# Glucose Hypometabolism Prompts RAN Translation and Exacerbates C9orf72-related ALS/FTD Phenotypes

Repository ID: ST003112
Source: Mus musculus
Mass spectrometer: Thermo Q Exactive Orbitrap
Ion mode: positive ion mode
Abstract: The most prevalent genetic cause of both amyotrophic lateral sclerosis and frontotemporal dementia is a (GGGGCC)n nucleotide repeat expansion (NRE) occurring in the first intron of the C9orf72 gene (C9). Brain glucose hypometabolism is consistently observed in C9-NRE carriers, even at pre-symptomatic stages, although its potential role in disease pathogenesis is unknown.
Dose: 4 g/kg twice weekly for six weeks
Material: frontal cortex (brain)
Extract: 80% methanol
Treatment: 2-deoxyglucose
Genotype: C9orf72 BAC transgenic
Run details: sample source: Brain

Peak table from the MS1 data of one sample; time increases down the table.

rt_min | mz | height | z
11.76 | 119.060 | 3.7e4 | -
11.78 | 377.176 | 4.3e5 | 1
11.78 | 559.156 | 2.0e5 | -
11.78 | 228.026 | 1.6e5 | -
11.78 | 275.134 | 1.6e5 | -
11.78 | 155.053 | 1.4e5 | -
11.78 | 331.088 | 1.3e5 | -
11.78 | 292.101 | 1.1e5 | -
11.78 | 258.144 | 1.0e5 | -
11.78 | 376.143 | 6.7e4 | -
11.78 | 226.070 | 6.5e4 | -
11.78 | 289.078 | 5.8e4 | -
11.78 | 328.124 | 5.6e4 | -
11.78 | 235.080 | 5.0e4 | -
11.78 | 123.091 | 4.4e4 | -
11.78 | 206.077 | 3.7e4 | -
11.80 | 353.113 | 4.2e5 | 1
11.80 | 205.034 | 3.8e5 | -
11.80 | 565.082 | 3.2e5 | -
11.80 | 305.026 | 3.2e5 | -
11.80 | 183.052 | 2.4e5 | -
11.80 | 250.050 | 1.6e5 | -
11.80 | 706.100 | 1.5e5 | -
11.80 | 343.011 | 1.2e5 | -
11.80 | 263.086 | 1.1e5 | -
11.80 | 325.091 | 1.1e5 | -
11.80 | 446.045 | 9.1e4 | -
11.80 | 262.025 | 7.0e4 | -
11.80 | 120.966 | 4.9e4 | -
11.80 | 466.019 | 4.7e4 | -
11.80 | 158.165 | 4.6e4 | -
11.80 | 391.192 | 4.0e4 | -
11.80 | 138.066 | 3.7e4 | -
11.82 | 290.145 | 2.9e5 | -
11.82 | 205.118 | 4.9e4 | -
11.82 | 358.162 | 4.2e4 | -
11.82 | 187.107 | 4.1e4 | -
11.84 | 271.103 | 5.3e5 | 1
11.84 | 220.081 | 5.1e5 | 1
11.84 | 268.102 | 3.7e5 | -
